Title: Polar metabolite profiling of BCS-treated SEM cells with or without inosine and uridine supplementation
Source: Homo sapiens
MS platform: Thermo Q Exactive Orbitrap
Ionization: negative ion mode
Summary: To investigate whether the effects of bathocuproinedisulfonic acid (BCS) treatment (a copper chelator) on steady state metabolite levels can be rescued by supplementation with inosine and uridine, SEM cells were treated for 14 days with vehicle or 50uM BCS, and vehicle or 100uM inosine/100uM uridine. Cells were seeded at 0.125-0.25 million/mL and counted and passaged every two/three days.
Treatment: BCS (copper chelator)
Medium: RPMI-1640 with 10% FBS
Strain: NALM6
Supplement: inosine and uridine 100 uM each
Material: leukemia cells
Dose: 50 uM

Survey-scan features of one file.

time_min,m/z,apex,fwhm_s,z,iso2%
2.79,739.513,1.3e5,10,-,-
2.81,353.049,1.4e6,15,1,-
2.81,183.013,1.8e5,30,-,-
2.81,163.078,1.7e5,12,-,-
2.81,100.986,1.6e5,30,-,-
2.81,120.010,1.6e5,7,-,-
2.83,322.980,3.6e5,23,-,-
2.83,166.055,3.3e5,40,-,-
2.83,176.040,3.1e5,18,-,-
2.83,219.042,2.1e5,15,-,-
2.83,117.057,2.1e5,13,-,-
2.83,198.987,2.0e5,7,-,-
2.83,894.591,1.8e5,20,-,-
2.85,83.014,1.3e6,10,-,-
2.85,154.016,3.8e5,22,-,-
2.85,442.932,2.6e5,12,-,-
2.85,184.980,2.3e5,13,-,-
2.85,237.125,1.6e5,12,-,-
2.85,142.052,1.2e5,12,-,-
2.86,144.031,4.4e5,14,-,-
2.86,94.996,4.1e5,5,-,-
2.86,95.980,2.9e5,17,-,-
2.88,337.012,3.5e5,5,-,-
2.88,84.009,3.1e5,14,-,-
2.88,260.923,3.0e5,13,-,-
2.88,94.226,1.7e5,8,-,-
2.88,199.961,1.7e5,6,-,-
2.88,717.529,1.7e5,15,-,-
2.90,216.934,3.1e5,14,-,-
2.90,448.919,2.9e5,7,-,-
2.90,105.020,2.4e5,15,-,-
2.90,115.005,2.1e5,33,-,-
2.92,87.009,2.6e5,49,-,-
2.94,152.972,8.0e5,22,-,-
2.94,426.996,4.9e5,8,-,-
2.94,151.052,2.8e5,13,-,-
2.94,109.042,1.9e5,38,-,-
2.96,426.907,1.5e6,20,-,-
2.96,364.990,1.5e6,11,-,-
2.96,170.011,8.9e5,10,-,-
2.96,426.702,3.2e5,10,-,-
2.96,231.955,2.7e5,7,-,-
2.96,101.025,2.2e5,14,-,-
2.98,151.982,1.8e6,10,-,-
2.98,854.887,1.0e6,15,1,37
2.98,153.008,8.7e5,17,-,-
2.98,190.971,5.0e5,11,-,-
2.98,125.999,4.9e5,8,-,-
3.00,274.984,1.3e6,14,-,-
3.00,378.987,1.1e6,21,-,-
3.00,153.068,6.3e5,8,-,-
3.00,230.995,3.4e5,8,-,-
3.00,195.004,3.2e5,13,-,-
3.02,307.112,5.3e5,13,-,-
3.02,167.959,5.1e5,6,-,-
3.04,170.959,1.8e6,30,-,-
3.04,114.969,1.4e6,24,-,-
3.04,192.050,1.1e6,13,-,-
3.04,136.995,4.4e5,31,-,-
3.04,144.960,3.2e5,11,-,-
3.06,381.970,1.7e6,31,-,-
3.06,492.931,1.5e6,22,-,-
3.06,151.965,1.0e6,18,-,-
3.06,212.966,8.2e5,10,-,-
3.08,128.965,1.4e6,30,-,-
3.08,185.961,1.2e6,25,-,-
3.08,87.996,1.1e6,8,-,-
3.09,339.961,9.3e5,18,-,-
3.11,395.180,1.8e6,6,-,-
3.11,294.960,1.4e6,22,-,-
3.11,293.968,1.3e6,29,-,-
3.11,395.021,1.2e6,8,-,-
3.11,261.958,1.1e6,23,-,-
3.11,88.106,9.2e5,6,-,-
3.11,168.967,7.8e5,20,-,-
3.13,721.159,1.3e6,15,-,-
3.13,384.943,6.9e5,14,-,-
3.13,84.975,5.5e5,10,-,-
3.17,155.964,9.3e5,11,-,-
3.21,88.106,1.1e6,7,-,-
3.23,258.999,1.9e6,11,-,-
3.23,235.978,1.4e6,13,-,-
3.23,259.963,1.3e6,11,-,-
3.23,178.988,1.3e6,7,-,-
3.27,319.969,1.6e6,16,-,-
3.27,156.967,1.0e6,25,-,-
3.30,230.947,1.5e6,31,-,-
3.34,176.985,1.5e6,11,-,-
3.34,88.106,1.5e6,15,-,-
3.34,258.015,1.5e6,18,-,-
3.34,305.978,1.3e6,16,-,-
3.34,89.024,1.2e6,14,-,-
3.34,199.991,1.2e6,17,-,-
3.36,171.997,1.0e6,10,-,-
3.38,146.008,8.6e5,22,-,-
3.40,233.977,1.5e6,6,-,-
3.40,167.989,1.5e6,36,-,-
3.40,218.991,1.4e6,13,-,-
3.42,135.031,1.5e6,23,-,-
3.44,201.997,1.7e6,13,-,-
3.44,197.007,1.5e6,14,-,-
3.44,109.985,1.2e6,18,-,-
3.46,108.004,1.6e6,41,-,-
3.46,122.995,1.5e6,16,-,-
3.46,114.970,1.2e6,8,-,-
3.52,88.106,1.9e6,31,-,-
3.53,286.971,1.4e6,13,-,-
3.55,258.024,1.9e6,9,-,-
3.55,173.027,1.5e6,8,-,-
3.55,175.976,1.5e6,25,-,-
3.57,202.014,1.7e6,10,-,-
3.57,198.987,1.6e6,23,-,-
3.59,306.962,1.7e6,11,-,-
3.59,138.945,1.2e6,10,-,-
3.61,246.985,1.7e6,14,-,-
3.61,200.985,1.5e6,14,-,-
3.61,205.992,1.5e6,26,-,-
3.61,201.997,1.3e6,8,-,-
3.61,171.997,1.2e6,7,-,-
3.63,139.031,1.8e6,47,-,-
3.63,262.977,1.6e6,9,-,-
3.63,307.129,1.2e6,8,-,-
3.65,151.995,1.8e6,10,-,-
3.67,197.007,1.5e6,11,-,-
3.71,257.947,1.7e6,9,-,-
3.71,146.008,1.2e6,10,-,-
3.73,109.984,1.5e6,14,-,-
3.75,147.016,1.9e6,8,-,-
3.76,170.992,1.9e6,33,-,-
3.78,148.995,1.9e6,20,-,-
3.78,273.969,1.8e6,15,-,-
3.78,177.002,1.2e6,10,-,-
3.82,76.748,1.1e6,39,-,-
3.84,310.977,1.5e6,15,-,-
3.86,218.991,1.9e6,24,-,-
3.92,139.032,1.5e6,18,-,-
3.92,197.007,1.5e6,13,-,-
3.96,261.989,1.8e6,9,-,-
3.98,215.988,1.9e6,23,-,-
3.98,205.983,1.7e6,11,-,-
3.98,277.989,1.5e6,16,-,-
3.99,194.012,1.3e6,11,-,-
3.99,197.738,1.3e6,16,-,-
4.05,147.016,1.5e6,7,-,-
4.22,173.027,1.6e6,6,-,-
4.24,126.987,1.5e6,9,-,-
4.30,170.993,1.7e6,7,-,-
4.36,126.969,1.3e6,7,-,-
4.40,246.985,1.7e6,11,-,-
4.40,198.015,1.6e6,11,-,-
4.42,197.007,1.9e6,28,-,-
4.42,139.031,1.4e6,6,-,-
4.45,125.999,1.5e6,14,-,-
4.49,156.002,1.7e6,23,-,-
4.51,88.218,1.8e6,45,-,-
4.53,122.995,1.5e6,9,-,-
4.55,108.004,1.4e6,9,-,-
4.55,76.748,1.4e6,15,-,-
4.59,198.986,1.7e6,6,-,-
4.59,138.943,1.4e6,29,-,-
4.61,156.997,1.8e6,8,-,-
4.61,109.984,1.5e6,10,-,-
4.63,205.992,1.7e6,17,-,-
4.63,257.943,1.6e6,9,-,-
4.65,305.978,1.8e6,10,-,-
4.68,229.999,1.6e6,13,-,-
4.68,173.027,1.5e6,10,-,-
4.68,217.983,1.5e6,11,-,-
4.68,78.906,1.3e6,23,-,-
4.70,261.990,1.7e6,13,-,-
4.70,286.971,1.6e6,9,-,-
4.70,139.031,1.5e6,18,-,-
4.70,148.995,1.4e6,7,-,-
4.72,175.977,1.4e6,20,-,-
4.74,138.969,1.5e6,8,-,-
4.76,176.985,1.6e6,9,-,-
4.76,228.951,1.1e6,10,-,-
4.78,137.106,1.8e6,18,-,-
4.78,707.144,1.0e6,9,-,-
4.86,153.990,1.4e6,8,-,-
4.86,587.995,7.7e5,16,-,-
4.88,325.184,1.3e6,17,-,-
4.89,94.981,1.4e6,25,-,-
4.89,255.233,1.3e6,70,-,-
4.91,138.003,1.8e6,25,-,-
4.91,198.987,9.1e5,10,-,-
4.91,292.964,6.8e5,6,-,-
4.91,171.997,5.6e5,13,-,-
4.93,306.962,9.8e5,14,-,-
4.95,154.997,1.6e6,16,-,-
4.95,178.993,8.4e5,8,-,-
4.97,126.969,1.2e6,25,-,-
4.97,197.738,6.4e5,30,-,-
4.97,215.988,5.5e5,9,-,-
4.99,90.028,1.2e6,16,-,-
5.03,203.083,1.3e6,20,-,-
5.03,201.997,7.8e5,8,-,-
5.05,229.016,1.2e6,26,-,-
5.05,153.989,1.2e6,10,-,-
5.05,814.920,9.3e5,15,-,-
